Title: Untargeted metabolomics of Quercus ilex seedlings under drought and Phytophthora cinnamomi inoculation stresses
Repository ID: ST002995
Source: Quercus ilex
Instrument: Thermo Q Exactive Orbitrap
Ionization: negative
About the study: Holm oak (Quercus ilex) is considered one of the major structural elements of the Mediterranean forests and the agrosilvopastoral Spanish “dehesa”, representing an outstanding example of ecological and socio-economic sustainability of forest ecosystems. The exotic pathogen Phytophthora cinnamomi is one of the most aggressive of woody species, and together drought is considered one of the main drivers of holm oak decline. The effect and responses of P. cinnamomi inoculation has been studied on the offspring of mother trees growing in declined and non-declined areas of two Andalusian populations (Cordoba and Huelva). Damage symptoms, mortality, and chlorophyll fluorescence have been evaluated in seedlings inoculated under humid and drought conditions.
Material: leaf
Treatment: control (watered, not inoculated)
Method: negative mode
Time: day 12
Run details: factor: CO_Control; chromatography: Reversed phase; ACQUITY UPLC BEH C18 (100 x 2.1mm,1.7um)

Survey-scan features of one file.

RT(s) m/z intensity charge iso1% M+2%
593 101.9337 4.0e6 - - -
593 78.9589 1.9e6 - - -
594 91.0036 3.7e6 - - -
594 101.9337 4.1e6 - - -
596 295.2276 2.9e6 1 20 -
597 265.1478 1.3e6 1 14 -
597 101.9337 4.0e6 - - -
598 91.0036 4.3e6 - - -
598 112.9821 3.9e6 - - -
598 78.9590 2.0e6 - - -
599 99.9257 1.1e6 - - -
599 669.3489 1.2e6 1 35 9
600 114.9896 2.2e6 - - -
600 197.9631 1.1e6 - - -
601 789.3525 7.6e6 1 39 11
601 154.9735 3.8e6 - - -
601 857.3398 2.5e6 1 44 12
601 773.3366 1.2e6 1 34 13
601 212.9107 2.2e6 - - -
601 311.2225 8.6e5 1 19 -
601 280.8980 8.5e5 - - -
602 114.9896 2.2e6 - - -
603 101.9337 4.3e6 - - -
603 241.0720 8.9e5 - - -
603 112.9897 3.5e6 - - -
604 469.1099 9.8e5 1 21 -
604 333.1351 5.6e6 1 16 5
604 401.1224 1.9e6 1 20 -
604 99.9257 1.3e6 - - -
604 102.9567 1.3e6 - - -
605 613.2804 1.4e6 1 56 16
605 419.3012 9.0e5 1 19 -
606 562.3147 6.6e6 1 31 8
606 630.3019 1.1e6 1 33 -
606 789.3525 6.2e6 1 38 11
606 857.3397 1.9e6 1 40 15
606 773.3367 1.0e6 1 37 -
606 527.2857 8.8e5 1 25 -
607 474.2624 4.1e6 1 27 -
607 365.2305 1.4e6 1 20 -
607 297.1527 6.9e6 1 17 -
607 471.3476 6.1e6 1 34 6
607 539.3351 2.7e6 1 34 6
607 517.3530 2.3e6 1 35 -
607 607.3227 1.1e6 1 35 -
608 91.0036 4.1e6 - - -
608 112.9817 3.5e6 - - -
608 102.9567 1.3e6 - - -
609 279.1634 9.3e5 1 20 -
609 112.9820 3.4e6 - - -
609 379.1558 1.9e6 1 22 -
610 101.9337 4.4e6 - - -
610 647.3282 1.0e6 1 39 -
610 695.2870 2.4e6 1 31 10
610 611.2835 1.8e6 1 34 -
610 645.2582 1.7e6 1 39 13
610 99.9257 1.3e6 - - -
610 549.2835 1.3e6 1 37 33
612 630.3024 1.3e6 1 31 -
612 562.3147 7.0e6 1 29 6
612 110.9757 6.5e6 - - -
613 474.2625 4.6e6 1 27 4
613 527.2857 8.9e5 1 41 -
613 542.2498 8.3e5 1 28 -
613 102.9319 1.2e6 - - -
614 997.5168 1.3e6 1 68 26
614 115.9205 6.9e6 - - -
614 101.9337 4.3e6 - - -
615 110.9757 6.2e6 - - -
615 791.3682 9.9e5 1 33 -
615 607.3228 8.0e5 1 42 -
615 723.3806 4.0e6 1 41 11
615 695.2869 2.5e6 1 32 10
615 611.2835 1.9e6 1 23 -
615 471.3477 1.9e6 1 29 -
615 645.2581 1.4e6 1 43 14
615 539.3351 1.4e6 1 30 -
615 517.3529 1.2e6 1 31 -
615 549.2833 1.2e6 1 33 33
615 277.2169 1.1e6 - - -
616 112.9817 3.6e6 - - -
616 478.3901 1.6e6 1 38 -
617 553.2628 5.1e6 1 29 -
617 299.2589 3.7e6 1 19 -
618 114.9896 2.2e6 - - -
618 571.2215 8.7e5 1 39 -
620 577.2684 3.2e6 1 34 6
620 564.3303 2.0e6 1 33 -
620 593.2730 3.9e6 1 31 6
620 723.3805 2.6e6 1 42 11
621 91.0036 3.9e6 - - -
621 112.9819 3.8e6 - - -
621 279.1634 1.1e6 1 16 -
621 101.9337 4.5e6 - - -
621 112.9818 3.6e6 - - -
621 476.2782 2.5e6 1 32 -
621 277.1840 8.0e5 1 15 -
622 102.9567 1.2e6 - - -
622 519.3687 1.7e6 1 33 -
622 474.2624 9.7e5 1 26 -
623 101.9337 4.5e6 - - -
623 587.3563 1.4e6 1 35 -
623 377.1613 2.1e6 1 15 -
624 431.2202 2.1e6 1 21 -
624 629.3154 1.2e6 1 31 -
624 561.3277 6.4e6 1 31 7
624 114.9897 2.2e6 - - -
625 883.4696 1.1e6 1 51 16
625 175.0247 1.2e6 - - -
625 699.3804 3.5e6 1 33 12
625 767.3682 9.5e5 1 30 -
626 564.3303 2.0e6 1 34 -
626 248.5815 8.1e5 - - -
626 476.2780 2.8e6 1 29 6
627 393.1716 7.8e6 1 19 -
627 577.2684 1.9e6 1 31 -
627 461.1591 2.7e6 1 24 -
627 379.1557 1.6e6 - - -
627 529.1461 1.4e6 1 28 -
628 279.1634 2.2e6 1 17 -
629 767.4218 9.3e5 1 43 18
629 561.3276 5.0e6 1 32 7
629 101.9336 4.4e6 - - -
629 629.3152 1.0e6 1 29 -
629 99.9257 1.3e6 - - -
630 593.2730 1.8e6 1 35 -
630 128.9496 1.0e6 - - -
630 431.2201 2.1e6 1 25 -
630 725.3962 9.6e5 1 40 -
631 699.3804 5.8e6 1 34 10
631 91.0036 3.7e6 - - -
631 767.3683 1.5e6 1 39 13
631 487.2911 1.2e6 1 29 -
631 505.3018 1.1e6 - - -
631 112.9818 3.4e6 - - -
631 101.9337 4.4e6 - - -
631 112.9816 3.8e6 - - -
632 98.9391 1.4e6 - - -
632 248.0798 2.5e6 - - -
632 131.9442 2.4e6 - - -
632 421.1876 1.5e6 1 20 -
633 379.2339 1.3e6 1 20 -
634 505.2574 8.2e5 1 30 -
634 112.9822 3.9e6 - - -
634 537.3277 1.1e6 1 33 -
635 566.3461 5.1e6 1 31 7
635 101.9337 4.0e6 - - -
635 725.3960 1.1e6 1 40 -
635 634.3336 9.1e5 1 40 -
636 478.2938 1.5e6 1 29 -
636 587.3566 1.3e6 1 28 -
636 540.3304 6.2e6 1 27 6
636 608.3181 1.3e6 1 27 -
636 519.3688 1.0e6 1 30 -
637 452.2782 3.0e6 1 25 -
637 505.3019 8.7e5 1 26 -
637 421.2264 2.0e6 1 22 -
637 501.3587 3.9e6 1 37 -
637 659.3151 8.6e5 1 37 -
638 339.1996 5.5e6 1 19 5
638 523.3400 5.4e6 1 34 6
638 591.3277 2.3e6 1 37 9
638 397.2262 5.2e6 1 19 4
639 563.3434 3.1e6 1 34 7
639 537.3278 2.1e6 1 29 8
639 101.9337 4.3e6 - - -
639 112.9821 3.7e6 - - -
639 99.9257 1.2e6 - - -
640 566.3461 3.0e6 1 32 7
640 463.2913 1.9e6 1 24 -
641 478.2940 1.0e6 1 28 -
642 271.2279 1.4e6 1 22 -
642 433.2359 1.0e6 - - -
642 441.2526 2.5e6 1 22 -
643 591.3278 1.1e6 1 28 -
643 563.3435 2.1e6 1 35 -
643 523.3401 1.4e6 1 40 -
643 455.3528 1.2e6 1 34 -
645 485.2789 1.1e6 1 27 -
645 102.9567 1.3e6 - - -
646 101.9337 4.3e6 - - -
648 433.2358 1.5e6 1 22 -
648 112.9821 3.7e6 - - -
648 110.9758 6.2e6 - - -
649 112.9816 3.5e6 - - -
651 102.9567 1.3e6 - - -
651 101.9337 4.0e6 - - -
651 112.9822 3.1e6 - - -
653 266.9189 1.4e6 - - -
653 549.2444 1.8e6 1 33 -
653 617.2321 8.3e5 1 33 -
654 116.9208 9.1e5 - - -
654 361.1665 1.6e6 1 21 -
655 455.2503 1.5e6 1 26 -
656 101.9337 4.3e6 - - -
657 144.9233 4.8e6 - - -
657 101.9337 4.2e6 - - -
658 507.2724 1.1e6 1 27 -
659 99.9257 1.2e6 - - -
662 669.5786 2.8e6 1 45 11
662 755.5244 1.5e6 1 56 22
663 737.5658 2.4e6 1 45 11
663 328.9034 7.8e5 - - -
664 112.9816 3.0e6 - - -
664 353.2153 1.9e6 1 24 -
664 549.2444 1.7e6 1 21 -
665 101.9337 4.1e6 - - -
665 377.2726 6.2e6 1 23 3
665 555.2841 1.2e6 1 35 -
666 204.0301 1.1e6 - - -
666 459.3268 1.5e6 1 37 -
667 110.9757 4.5e6 - - -
668 101.9337 3.9e6 - - -
668 99.9257 1.2e6 - - -
669 551.2599 9.0e5 1 25 -
669 483.2727 5.1e6 1 21 5
669 110.9758 4.3e6 - - -
669 112.9815 2.5e6 - - -
669 78.9590 2.3e6 - - -
672 112.9816 2.7e6 - - -
672 430.9281 9.0e5 - - -
675 362.9407 2.0e6 - - -
675 391.2884 3.2e6 1 22 -
676 101.9337 3.6e6 - - -
676 555.2841 1.9e6 1 32 -
676 112.9816 2.5e6 - - -
677 112.9816 2.9e6 - - -
678 571.2885 1.9e6 1 32 10
679 101.9337 3.6e6 - - -
679 459.3268 9.1e5 1 37 -
679 339.1996 6.3e6 1 21 6
680 101.9337 3.6e6 - - -
680 78.9590 2.4e6 - - -
680 478.2938 1.3e6 1 29 -
680 337.2053 3.7e6 1 17 -
681 112.9818 2.6e6 - - -
683 483.2728 2.7e6 1 26 7
685 78.9590 2.5e6 - - -
685 505.3325 1.3e6 1 37 -
685 573.3194 1.1e6 1 33 -
687 112.9817 2.5e6 - - -
688 158.9784 4.7e6 - - -
688 588.8974 3.5e6 - - -
689 724.8720 1.2e6 - - -
689 101.9337 3.4e6 - - -
691 459.3268 9.7e5 1 36 -
692 656.8848 1.9e6 - - -
693 78.9590 2.6e6 - - -
693 110.9757 4.0e6 - - -
694 101.9337 3.4e6 - - -
695 509.2881 7.3e6 1 27 6
695 577.2759 1.1e6 1 38 -
696 381.2314 1.6e6 - - -
697 110.9757 3.7e6 - - -
697 449.3123 1.2e6 1 35 -
699 99.9257 1.0e6 - - -
701 110.9757 4.0e6 - - -
701 101.9337 3.3e6 - - -
701 78.9590 2.8e6 - - -
703 452.9227 7.5e6 - - -
703 520.9098 4.9e6 - - -
703 514.8928 4.4e6 - - -
703 294.9531 1.9e6 - - -
703 582.8805 3.2e6 - - -
705 385.9386 8.7e5 - - -
709 718.8551 1.5e6 - - -
712 112.9820 2.5e6 - - -
713 653.5838 1.2e6 1 38 -
713 721.5709 1.1e6 1 53 -
714 78.9590 3.1e6 - - -
715 383.3529 7.8e5 1 23 -
716 786.8430 9.1e5 - - -
716 650.8679 2.1e6 - - -
718 110.9757 4.2e6 - - -
719 491.3594 3.5e6 1 38 6
719 559.3465 1.3e6 1 39 -
719 78.9590 3.3e6 - - -
719 112.9822 2.8e6 - - -
723 446.9057 5.3e6 - - -
725 112.9815 2.6e6 - - -
727 112.9819 2.7e6 - - -
729 110.9757 4.5e6 - - -
729 101.9337 3.3e6 - - -
729 112.9820 2.5e6 - - -
729 587.3928 1.0e6 1 33 -
730 519.4051 3.7e6 1 35 9
730 473.3997 2.1e6 1 30 -
731 321.2103 1.4e6 1 22 -
732 78.9590 3.5e6 - - -
736 112.9820 2.6e6 - - -
739 78.9590 3.7e6 - - -
739 112.9816 2.7e6 - - -
741 112.9822 2.5e6 - - -
742 78.9590 3.7e6 - - -
743 112.9816 3.2e6 - - -
746 317.9510 1.2e6 - - -
748 684.8325 8.2e5 - - -
749 678.8151 1.1e6 - - -
750 112.9817 2.9e6 - - -
752 112.9820 3.1e6 - - -
754 78.9590 4.1e6 - - -
755 594.8642 1.3e6 - - -
758 144.9233 1.7e6 - - -
758 78.9590 4.1e6 - - -
758 458.8888 3.9e6 - - -
758 112.9815 3.1e6 - - -
760 300.9317 2.9e6 - - -
761 78.9590 4.6e6 - - -
761 112.9819 3.3e6 - - -
762 616.8449 9.4e5 - - -
763 99.0063 1.5e6 - - -
764 532.8417 1.0e6 - - -
765 186.9387 9.2e5 - - -
766 814.7905 8.0e5 - - -
766 746.8030 9.8e5 - - -
766 526.8760 2.4e6 - - -
767 159.9792 1.2e6 1 19 -
767 390.9012 5.8e6 - - -
767 442.8727 1.3e6 - - -
768 226.9659 4.0e6 - - -
768 610.8272 8.8e5 - - -
768 112.9816 3.3e6 - - -
768 588.8474 1.2e6 - - -
769 600.8295 8.8e5 - - -
769 112.9823 3.6e6 - - -
770 78.9590 4.5e6 - - -
771 144.9992 8.4e5 - - -
773 306.8977 1.0e6 - - -
773 464.8541 1.0e6 - - -
773 181.9764 9.6e5 - - -
773 78.9590 4.2e6 - - -
775 78.9590 4.5e6 - - -
775 112.9817 4.0e6 - - -
776 112.9819 3.5e6 - - -
776 527.4466 3.0e6 1 39 9
776 374.8850 1.6e6 - - -
777 284.9158 2.7e6 - - -
777 352.9030 1.8e6 - - -
780 526.8247 9.1e5 - - -
780 112.9819 3.6e6 - - -
781 452.8718 2.9e6 - - -
781 520.8589 2.0e6 - - -
781 458.8373 1.0e6 - - -
781 594.8128 8.3e5 - - -
781 378.9182 7.7e6 - - -
783 192.9287 9.3e5 - - -
783 582.8302 8.9e5 - - -
783 78.9590 5.0e6 - - -
783 384.8842 4.2e6 - - -
783 112.9816 3.5e6 - - -
783 508.8758 2.1e6 - - -
783 576.8634 1.6e6 - - -
783 644.8508 1.0e6 1 16 -
783 112.9822 3.8e6 - - -
783 514.8418 1.3e6 - - -
783 390.8500 1.1e6 - - -
784 260.9161 1.1e6 - - -
784 248.9093 6.5e6 - - -
784 446.8547 1.5e6 - - -
784 178.9489 1.0e6 - - -
784 362.9022 1.0e6 - - -
785 304.9138 3.9e6 1 7 -
785 440.8887 2.8e6 1 9 -
785 316.8967 5.2e6 1 5 -
785 160.9765 3.2e6 - - -
785 112.9888 2.6e6 - - -
785 180.9219 8.0e5 - - -
786 372.9012 2.7e6 - - -
786 402.8846 1.7e6 - - -
786 378.8671 1.5e6 - - -
786 78.9590 5.2e6 - - -
786 294.9147 2.8e6 - - -
787 404.8827 8.8e5 - - -
787 115.9205 2.8e6 - - -
787 266.9101 1.6e6 - - -
788 190.9284 1.2e6 - - -
788 129.9757 1.3e6 - - -
788 188.8938 1.2e6 - - -
788 132.8678 1.1e6 - - -
788 173.9260 1.0e6 - - -
788 144.9039 8.4e5 - - -
788 334.8974 1.3e6 - - -
788 136.8720 1.2e6 - - -
788 134.8751 1.1e6 - - -
788 268.9070 1.1e6 1 16 60
789 310.8799 1.3e6 - - -
789 158.9284 1.0e6 - - -
789 192.9933 6.8e6 - - -
789 190.8908 1.0e6 - - -
789 396.8669 8.5e5 - - -
789 206.9726 4.1e6 - - -
789 110.9429 1.0e6 - - -
789 180.8620 9.9e5 - - -
790 112.9815 4.7e6 - - -
790 112.9822 4.4e6 - - -
790 527.4466 1.4e6 1 33 -
790 328.8803 1.2e6 - - -
790 146.9385 8.0e5 - - -
790 198.9226 3.0e6 - - -
790 200.9195 1.8e6 1 17 67
